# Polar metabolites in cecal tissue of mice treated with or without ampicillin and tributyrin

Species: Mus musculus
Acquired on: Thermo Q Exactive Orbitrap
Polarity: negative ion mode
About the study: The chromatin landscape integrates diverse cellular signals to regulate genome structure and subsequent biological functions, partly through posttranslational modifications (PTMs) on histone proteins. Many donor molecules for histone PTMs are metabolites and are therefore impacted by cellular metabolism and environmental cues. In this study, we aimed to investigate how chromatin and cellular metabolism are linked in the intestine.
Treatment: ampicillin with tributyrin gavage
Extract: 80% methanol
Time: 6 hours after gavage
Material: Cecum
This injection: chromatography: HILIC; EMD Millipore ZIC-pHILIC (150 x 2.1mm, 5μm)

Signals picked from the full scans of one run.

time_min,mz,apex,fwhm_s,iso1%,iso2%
13.61,154.062,4.2e6,23,7,1
13.61,401.130,1.2e6,15,15,-
13.61,80.917,7.2e5,21,-,-
13.61,78.919,6.7e5,17,-,-
13.61,106.041,6.5e5,15,-,-
13.65,245.043,3.4e6,13,7,2
13.71,323.079,6.3e5,15,-,-
13.81,167.021,9.0e6,15,5,1
13.81,170.833,3.4e6,13,6,54
13.81,168.836,2.2e6,13,-,-
13.81,335.050,9.1e5,13,9,-
13.81,174.829,7.3e5,13,-,-
13.84,179.056,2.7e7,15,7,1
13.84,236.078,1.3e6,11,7,-
13.84,367.105,6.8e5,13,11,-
13.87,96.970,7.3e6,21,1,38
13.87,226.996,5.6e6,17,8,33
13.87,208.986,9.8e5,19,8,35
13.87,99.009,7.3e5,21,4,-
13.87,117.019,5.6e5,19,-,-
13.90,145.014,1.9e6,19,6,-
13.90,125.001,1.2e6,15,-,-
13.90,292.036,6.5e5,11,7,-
13.91,466.124,6.4e5,19,17,3
13.93,305.045,6.5e5,25,12,-
13.93,78.959,5.6e5,15,-,-
13.96,197.808,1.1e6,25,-,-
13.96,195.811,8.5e5,25,-,-
13.96,401.130,6.4e5,19,-,-
13.96,281.088,5.3e5,11,11,-
14.00,308.099,5.9e5,15,14,-
14.03,480.140,2.1e6,15,17,4
14.06,106.041,1.0e6,9,-,-
14.10,749.082,7.1e5,25,20,29
14.12,124.007,2.2e8,17,2,4
14.12,145.062,2.6e7,17,6,1
14.12,249.022,1.1e7,15,4,8
14.12,79.957,3.1e6,17,-,-
14.12,125.007,1.7e6,19,-,-
14.12,125.004,8.0e5,17,-,-
14.12,167.997,8.0e5,17,-,-
14.13,499.052,2.7e6,13,12,17
14.13,624.067,9.1e5,15,17,24
14.15,127.051,1.2e6,17,-,-
14.15,288.120,5.7e5,13,10,-
14.25,118.051,8.0e5,32,-,-
14.41,165.040,1.1e7,13,5,1
14.44,74.025,1.1e6,32,-,-
14.44,173.009,8.3e5,17,-,-
14.44,226.996,6.7e5,12,-,-
14.44,128.010,5.3e5,30,-,-
14.44,525.035,1.1e6,15,25,4
14.47,131.046,4.7e6,13,4,1
14.47,147.030,2.0e6,17,-,-
14.47,262.057,8.8e5,26,-,-
14.47,113.036,7.5e5,13,4,-
14.53,299.025,5.2e5,15,6,-
14.57,545.154,6.9e5,18,20,-
14.60,466.101,5.9e5,15,17,4
14.63,503.069,7.8e5,13,19,5
14.66,664.118,4.6e6,15,24,5
14.69,195.051,2.8e7,22,7,1
14.69,399.095,8.0e6,13,14,4
14.69,214.049,6.3e6,16,5,1
14.69,398.099,2.0e6,13,-,-
14.69,662.103,6.4e6,14,25,-
14.69,540.054,6.0e6,14,17,4
14.75,104.036,1.0e7,20,3,-
14.78,346.056,3.4e6,14,10,2
14.78,174.088,1.9e6,16,7,-
14.78,293.099,6.2e5,16,10,-
14.78,461.152,2.1e6,16,18,5
14.78,766.109,1.0e6,14,28,8
14.81,379.069,2.4e6,22,13,4
14.81,131.083,9.6e5,16,8,-
14.81,371.083,8.1e5,24,-,-
14.81,522.088,6.1e5,13,20,3
14.84,106.041,8.8e5,7,-,-
14.84,378.073,6.3e5,22,-,-
14.87,174.017,6.5e5,24,-,-
14.87,653.140,1.0e6,11,25,7
14.90,175.025,4.7e7,17,6,1
14.90,115.004,1.5e6,17,6,-
14.90,99.009,5.3e5,26,8,-
14.93,359.043,2.0e6,13,14,3
14.93,201.021,8.2e5,15,7,-
14.93,358.047,5.3e5,13,-,-
14.96,106.041,1.0e6,6,-,-
14.99,306.077,3.6e7,17,10,4
15.00,613.161,1.3e6,13,25,-
15.02,193.035,6.2e5,29,7,-
15.08,399.095,1.4e6,15,14,4
15.15,228.064,2.4e6,18,7,-
15.15,168.043,1.7e6,18,4,-
15.15,441.106,1.8e6,17,15,-
15.18,267.072,1.2e6,18,10,-
15.18,106.041,9.3e5,6,-,-
15.18,471.116,5.6e5,13,19,-
15.21,110.985,1.6e6,15,-,-
15.21,78.959,1.2e6,17,-,-
15.21,545.154,2.0e6,13,21,6
15.21,544.157,5.4e5,13,-,-
15.24,257.078,1.0e6,13,11,-
15.24,466.101,1.2e6,11,18,5
15.27,341.109,9.1e5,18,15,-
15.27,218.067,6.0e5,17,9,-
15.27,587.164,6.2e5,18,23,-
15.30,262.057,3.7e6,15,9,2
15.30,158.046,7.5e5,13,7,-
15.30,96.046,5.3e5,15,-,-
15.33,146.046,8.2e7,15,6,1
15.33,128.035,8.2e6,20,5,1
15.33,102.056,2.7e6,15,5,-
15.33,161.046,7.4e5,20,8,-
15.33,488.163,1.1e6,15,20,5
15.36,188.056,1.3e6,15,10,-
15.36,261.073,6.1e5,13,-,-
15.36,359.062,5.8e5,22,16,-
15.39,243.062,1.7e6,13,10,3
15.42,147.030,2.5e6,40,-,-
15.43,766.227,9.0e5,14,33,-
15.45,207.051,1.2e6,14,8,-
15.45,106.041,9.7e5,7,-,-
15.45,650.216,4.8e6,11,26,7
15.45,525.035,5.2e5,18,24,-
15.51,225.062,5.1e6,20,7,-
15.51,179.056,1.2e6,22,7,-
15.54,503.162,1.1e7,18,20,5
15.54,695.189,1.6e6,16,28,10
15.57,549.167,2.4e7,16,22,6
15.57,636.200,7.2e6,13,26,7
15.57,529.158,7.0e5,23,-,-
15.60,106.041,9.9e5,7,-,-
15.60,240.051,8.9e5,14,12,-
15.63,132.030,1.9e7,16,4,1
15.63,88.041,1.3e6,20,4,-
15.66,273.008,7.8e6,20,11,4
15.66,563.183,8.9e5,20,24,6
15.69,174.041,7.0e6,14,7,1
15.75,675.176,2.1e6,11,24,7
15.82,711.221,5.7e5,24,27,8
15.84,171.006,1.2e7,15,3,-
15.87,343.020,2.0e6,13,6,6
15.87,363.034,5.4e5,17,11,5
15.91,173.009,1.1e6,17,7,-
15.94,558.065,1.1e6,17,18,4
15.94,495.043,6.8e5,13,14,5
16.01,529.118,1.3e6,13,18,5
16.03,426.022,8.5e5,17,10,-
16.07,603.159,1.1e6,17,23,6
16.10,357.104,1.7e6,17,14,3
16.10,723.202,7.7e5,13,27,9
16.10,527.102,6.6e5,13,18,-
16.16,210.029,8.1e6,13,4,1
16.16,96.970,5.2e6,15,-,-
16.16,192.018,1.6e6,15,5,-
16.16,259.013,7.5e5,26,-,-
16.16,606.075,1.2e7,15,20,5
16.19,78.959,8.1e6,17,-,-
16.19,133.014,4.9e6,15,4,1
16.22,117.019,3.1e7,15,4,1
16.22,73.030,2.4e6,17,4,-
16.22,99.009,7.9e5,17,7,-
16.25,242.997,2.5e6,19,10,5
16.25,347.040,6.0e5,15,-,-
16.26,613.140,2.6e6,17,25,6
16.31,103.004,4.7e6,17,4,-
16.31,112.040,4.0e6,22,5,-
16.31,59.014,1.4e6,17,3,3
16.31,68.051,5.1e5,22,-,-
16.34,140.012,5.3e6,21,2,1
16.34,112.052,1.3e6,76,-,-
16.34,190.018,9.6e5,22,-,-
16.37,147.030,5.7e6,15,5,1
16.37,223.046,5.2e5,17,8,-
16.38,711.221,1.4e6,19,29,8
16.47,193.035,2.1e6,17,7,-
16.48,448.113,1.6e6,34,17,4
16.57,135.030,1.6e6,62,-,-
16.57,333.059,5.6e5,15,13,5
16.63,145.014,6.0e6,17,6,1
16.63,101.025,3.1e6,17,5,-
16.72,96.970,3.2e7,20,-,-
16.72,78.959,6.3e6,20,-,-
16.72,194.947,4.9e6,13,-,-
16.72,176.936,3.4e6,13,-,-
16.72,254.982,2.5e6,22,7,4
16.72,273.007,1.1e6,15,-,-
16.72,259.022,1.0e6,17,7,-
16.73,601.139,1.7e6,15,22,6
16.76,503.162,1.6e6,20,21,6
16.76,445.053,8.0e5,15,13,4
16.79,541.030,9.0e5,16,25,6
16.79,549.168,6.1e5,22,21,6
16.82,106.041,5.9e5,17,-,-
16.82,861.169,5.7e5,23,27,10
16.85,763.192,7.3e6,20,28,9
16.91,711.220,2.3e7,16,28,9
16.91,665.215,2.2e7,18,27,8
17.02,133.014,1.3e8,18,4,1
